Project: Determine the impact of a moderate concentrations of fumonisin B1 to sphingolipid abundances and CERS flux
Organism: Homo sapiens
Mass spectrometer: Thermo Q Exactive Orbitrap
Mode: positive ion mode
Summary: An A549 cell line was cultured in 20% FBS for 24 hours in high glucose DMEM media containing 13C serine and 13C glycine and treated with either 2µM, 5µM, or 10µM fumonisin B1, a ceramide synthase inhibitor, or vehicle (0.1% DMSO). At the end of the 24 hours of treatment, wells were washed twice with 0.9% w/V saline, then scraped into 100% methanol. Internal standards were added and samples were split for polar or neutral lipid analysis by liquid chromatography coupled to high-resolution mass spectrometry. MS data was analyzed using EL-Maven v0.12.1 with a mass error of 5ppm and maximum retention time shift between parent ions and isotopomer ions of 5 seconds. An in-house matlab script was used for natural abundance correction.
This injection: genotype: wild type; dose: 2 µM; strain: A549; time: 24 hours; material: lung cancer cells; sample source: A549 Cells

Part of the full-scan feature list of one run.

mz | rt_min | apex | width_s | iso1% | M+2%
376.396 | 12.25 | 1.1e6 | 11 | 35 | -
1520.200 | 12.25 | 8.0e5 | 6 | 71 | -
802.575 | 12.25 | 6.4e5 | 5 | 48 | -
874.633 | 12.25 | 4.9e5 | 7 | - | -
462.298 | 12.25 | 4.7e5 | 4 | - | -
1575.247 | 12.25 | 4.7e5 | 3 | 77 | -
321.174 | 12.25 | 3.9e5 | 17 | - | -
844.623 | 12.25 | 3.3e5 | 4 | - | -
849.633 | 12.26 | 1.5e6 | 10 | - | -
1636.619 | 12.26 | 1.5e6 | 5 | - | -
902.818 | 12.26 | 1.1e6 | 11 | 50 | -
364.261 | 12.26 | 9.7e5 | 5 | - | -
1619.591 | 12.26 | 9.7e5 | 6 | 95 | -
697.654 | 12.26 | 6.7e5 | 7 | - | -
793.571 | 12.26 | 6.6e5 | 19 | - | -
1470.131 | 12.26 | 5.2e5 | 7 | - | -
1496.146 | 12.26 | 4.9e5 | 3 | 77 | -
740.500 | 12.26 | 3.1e5 | 4 | - | -
574.534 | 12.26 | 2.4e5 | 4 | - | -
1448.143 | 12.26 | 1.9e6 | 5 | 117 | 67
827.664 | 12.26 | 1.6e6 | 7 | 51 | -
1454.097 | 12.26 | 1.3e6 | 5 | 89 | 59
1462.121 | 12.26 | 1.3e6 | 6 | - | -
884.614 | 12.26 | 1.1e6 | 6 | 63 | -
808.622 | 12.26 | 9.6e5 | 5 | 46 | -
1474.110 | 12.26 | 8.5e5 | 7 | 51 | -
1641.573 | 12.26 | 8.4e5 | 4 | 51 | -
1556.200 | 12.26 | 7.8e5 | 10 | - | -
339.289 | 12.26 | 7.5e5 | 6 | - | -
1427.067 | 12.26 | 6.9e5 | 3 | - | -
531.463 | 12.26 | 6.7e5 | 13 | - | -
1757.540 | 12.26 | 6.1e5 | 4 | - | -
1633.607 | 12.26 | 6.0e5 | 5 | 72 | -
1554.180 | 12.26 | 4.8e5 | 5 | - | -
1596.191 | 12.26 | 3.7e5 | 3 | - | -
1460.103 | 12.26 | 3.5e5 | 7 | - | -
797.653 | 12.27 | 1.4e6 | 5 | 42 | 33
846.622 | 12.27 | 6.5e5 | 8 | - | -
982.259 | 12.27 | 5.8e5 | 5 | - | -
1526.151 | 12.27 | 5.3e5 | 3 | 79 | -
1465.138 | 12.27 | 5.0e5 | 9 | - | -
489.416 | 12.27 | 4.6e5 | 11 | - | -
952.834 | 12.28 | 1.9e6 | 17 | 60 | 24
1221.348 | 12.28 | 1.7e6 | 4 | 70 | 54
705.564 | 12.28 | 1.5e6 | 5 | - | -
706.567 | 12.28 | 1.5e6 | 4 | - | -
563.540 | 12.28 | 1.1e6 | 7 | - | -
1220.347 | 12.28 | 1.0e6 | 5 | - | -
1637.621 | 12.28 | 9.9e5 | 5 | - | -
1490.190 | 12.28 | 9.9e5 | 4 | 124 | -
784.561 | 12.28 | 7.8e5 | 4 | - | -
835.488 | 12.28 | 5.4e5 | 7 | 79 | -
661.614 | 12.28 | 5.3e5 | 12 | - | -
689.198 | 12.28 | 3.8e5 | 3 | - | -
1498.161 | 12.29 | 8.3e5 | 10 | - | -
1546.215 | 12.29 | 4.7e5 | 4 | 126 | -
641.551 | 12.29 | 3.8e5 | 9 | - | -
772.612 | 12.30 | 1.9e6 | 5 | - | -
1558.216 | 12.30 | 1.1e6 | 7 | 104 | 66
617.551 | 12.30 | 1.1e6 | 6 | 38 | -
792.554 | 12.30 | 9.6e5 | 10 | 67 | -
1478.095 | 12.30 | 6.1e5 | 6 | 111 | -
1513.985 | 12.30 | 5.7e5 | 3 | 71 | 71
503.431 | 12.30 | 5.4e5 | 10 | - | -
1466.148 | 12.30 | 4.3e5 | 5 | - | -
1523.170 | 12.31 | 6.4e5 | 8 | - | -
846.640 | 12.31 | 5.6e5 | 3 | - | -
840.290 | 12.31 | 4.3e5 | 3 | - | -
756.636 | 12.31 | 4.3e5 | 8 | - | -
983.259 | 12.31 | 3.8e5 | 4 | - | -
899.790 | 12.31 | 3.2e5 | 6 | - | -
928.745 | 12.31 | 3.2e5 | 4 | - | -
779.569 | 12.33 | 1.7e6 | 3 | - | -
1575.214 | 12.33 | 8.2e5 | 12 | 44 | -
875.648 | 12.33 | 7.3e5 | 9 | 71 | -
780.553 | 12.33 | 6.2e5 | 9 | - | -
1589.173 | 12.33 | 5.6e5 | 3 | - | -
709.515 | 12.33 | 5.6e5 | 8 | - | -
1539.769 | 12.33 | 5.1e5 | 3 | - | -
781.620 | 12.33 | 5.0e5 | 4 | - | -
1474.158 | 12.33 | 5.0e5 | 4 | 95 | -
1464.069 | 12.33 | 4.4e5 | 3 | - | -
1546.119 | 12.33 | 4.4e5 | 8 | 89 | 107
1430.096 | 12.33 | 3.5e5 | 3 | - | -
798.541 | 12.33 | 1.9e6 | 5 | 60 | -
850.634 | 12.33 | 1.6e6 | 16 | - | -
912.648 | 12.33 | 1.4e6 | 5 | 56 | -
1508.200 | 12.33 | 1.4e6 | 4 | 92 | 42
635.540 | 12.33 | 1.2e6 | 5 | 54 | -
1522.169 | 12.33 | 8.1e5 | 5 | - | -
767.632 | 12.33 | 7.9e5 | 6 | 59 | -
897.298 | 12.33 | 7.8e5 | 4 | - | -
1733.599 | 12.33 | 6.7e5 | 4 | - | -
934.370 | 12.33 | 6.2e5 | 3 | - | -
1544.725 | 12.33 | 6.0e5 | 6 | 82 | -
692.635 | 12.33 | 5.3e5 | 14 | - | -
548.540 | 12.33 | 5.1e5 | 4 | - | -
495.242 | 12.33 | 4.3e5 | 2 | - | -
1538.153 | 12.34 | 1.3e6 | 6 | 76 | -
1475.065 | 12.34 | 1.2e6 | 4 | 67 | 37
741.563 | 12.34 | 8.3e5 | 6 | - | -
1491.157 | 12.34 | 7.4e5 | 6 | 74 | -
927.743 | 12.34 | 4.4e5 | 6 | - | -
853.727 | 12.34 | 4.4e5 | 7 | - | -
1552.107 | 12.34 | 3.7e5 | 4 | - | -
1533.161 | 12.34 | 3.6e5 | 3 | - | -
1409.053 | 12.35 | 1.9e6 | 4 | 75 | 35
1553.786 | 12.35 | 7.2e5 | 3 | 70 | -
1558.741 | 12.35 | 6.4e5 | 3 | 82 | -
1423.034 | 12.35 | 5.5e5 | 6 | 131 | -
1433.051 | 12.35 | 5.5e5 | 4 | - | -
1588.167 | 12.35 | 5.3e5 | 6 | - | -
1363.858 | 12.35 | 4.7e5 | 4 | 81 | -
896.293 | 12.36 | 1.7e6 | 5 | - | -
587.540 | 12.36 | 1.5e6 | 5 | 39 | -
701.410 | 12.36 | 1.4e6 | 6 | 50 | -
579.535 | 12.36 | 1.4e6 | 6 | 51 | -
1447.030 | 12.36 | 8.1e5 | 4 | 103 | 81
1536.760 | 12.36 | 8.1e5 | 5 | 74 | -
667.449 | 12.36 | 7.0e5 | 4 | - | -
1134.789 | 12.36 | 6.7e5 | 5 | - | -
1436.073 | 12.36 | 5.3e5 | 6 | - | -
703.575 | 12.36 | 4.5e5 | 23 | - | -
846.600 | 12.36 | 3.8e5 | 6 | - | -
1136.796 | 12.36 | 3.7e5 | 6 | - | -
837.676 | 12.36 | 3.2e5 | 5 | - | -
383.141 | 12.37 | 1.5e6 | 4 | - | -
1524.192 | 12.37 | 1.2e6 | 6 | 103 | 63
708.512 | 12.37 | 1.1e6 | 5 | - | -
1512.138 | 12.37 | 1.0e6 | 5 | - | -
821.589 | 12.37 | 8.1e5 | 6 | - | -
1499.166 | 12.37 | 7.2e5 | 4 | 86 | -
1536.135 | 12.37 | 6.3e5 | 7 | 87 | -
801.560 | 12.37 | 5.4e5 | 12 | - | -
1502.089 | 12.37 | 5.1e5 | 5 | - | -
536.166 | 12.37 | 4.3e5 | 4 | - | -
1480.112 | 12.38 | 1.6e6 | 5 | 94 | 73
1415.008 | 12.38 | 1.4e6 | 4 | 91 | 44
816.692 | 12.38 | 1.3e6 | 6 | 55 | -
1564.168 | 12.38 | 9.0e5 | 8 | 97 | -
1586.242 | 12.38 | 8.7e5 | 8 | 56 | -
1457.053 | 12.38 | 6.1e5 | 4 | 74 | 73
1511.218 | 12.38 | 5.8e5 | 7 | 99 | -
1549.136 | 12.38 | 4.6e5 | 6 | - | -
484.282 | 12.39 | 1.0e6 | 5 | - | -
1534.216 | 12.39 | 9.5e5 | 3 | - | -
790.516 | 12.39 | 8.0e5 | 4 | - | -
1546.263 | 12.39 | 7.2e5 | 4 | 91 | -
793.703 | 12.39 | 6.3e5 | 5 | - | -
753.643 | 12.39 | 5.7e5 | 5 | - | -
523.473 | 12.40 | 1.7e6 | 5 | 47 | -
392.292 | 12.40 | 1.2e6 | 5 | - | -
800.557 | 12.40 | 1.2e6 | 6 | - | -
784.621 | 12.40 | 9.7e5 | 8 | - | -
1513.141 | 12.40 | 8.9e5 | 7 | - | -
1435.069 | 12.40 | 8.1e5 | 5 | - | -
1526.092 | 12.40 | 8.0e5 | 4 | 129 | -
910.630 | 12.40 | 5.1e5 | 8 | - | -
563.465 | 12.40 | 4.0e5 | 4 | - | -
558.510 | 12.40 | 1.1e6 | 4 | - | -
369.352 | 12.40 | 9.1e5 | 39 | - | -
361.274 | 12.40 | 7.3e5 | 5 | - | -
1590.184 | 12.40 | 7.1e5 | 4 | 93 | 98
796.523 | 12.40 | 4.5e5 | 4 | - | -
503.431 | 12.40 | 3.9e5 | 3 | - | -
495.251 | 12.40 | 3.8e5 | 4 | - | -
742.651 | 12.41 | 1.5e6 | 18 | 57 | -
621.593 | 12.41 | 1.4e6 | 4 | 34 | -
816.588 | 12.41 | 1.2e6 | 6 | - | -
1262.059 | 12.41 | 1.1e6 | 3 | 82 | -
820.586 | 12.41 | 1.0e6 | 13 | - | -
807.636 | 12.41 | 7.4e5 | 6 | - | -
624.237 | 12.41 | 7.0e5 | 5 | 63 | -
1535.222 | 12.41 | 6.0e5 | 6 | - | -
1520.104 | 12.41 | 4.7e5 | 4 | 118 | -
693.638 | 12.41 | 3.8e5 | 7 | - | -
726.698 | 12.41 | 2.8e5 | 5 | - | -
1522.118 | 12.42 | 1.4e6 | 6 | 100 | 103
860.615 | 12.42 | 1.3e6 | 5 | 61 | -
972.803 | 12.42 | 7.3e5 | 28 | - | -
1562.151 | 12.42 | 5.2e5 | 8 | 115 | -
516.416 | 12.42 | 4.3e5 | 3 | - | -
808.622 | 12.42 | 4.2e5 | 5 | - | -
852.639 | 12.42 | 3.6e5 | 5 | - | -
954.840 | 12.42 | 3.2e5 | 9 | - | -
563.590 | 12.43 | 8.5e5 | 4 | - | -
569.300 | 12.43 | 6.4e5 | 27 | - | -
1473.046 | 12.43 | 5.3e5 | 6 | 70 | -
888.327 | 12.43 | 4.8e5 | 4 | - | -
928.745 | 12.43 | 3.8e5 | 3 | - | -
762.309 | 12.43 | 2.9e5 | 4 | - | -
1560.233 | 12.44 | 1.1e6 | 5 | 101 | 41
580.594 | 12.44 | 8.7e5 | 4 | - | -
810.316 | 12.44 | 8.3e5 | 3 | - | -
1475.123 | 12.44 | 7.0e5 | 6 | 67 | -
1387.221 | 12.44 | 4.4e5 | 3 | - | -
598.604 | 12.44 | 4.3e5 | 4 | - | -
313.274 | 12.44 | 3.1e5 | 6 | - | -
1584.236 | 12.45 | 1.4e6 | 5 | 119 | -
515.413 | 12.45 | 1.0e6 | 5 | - | -
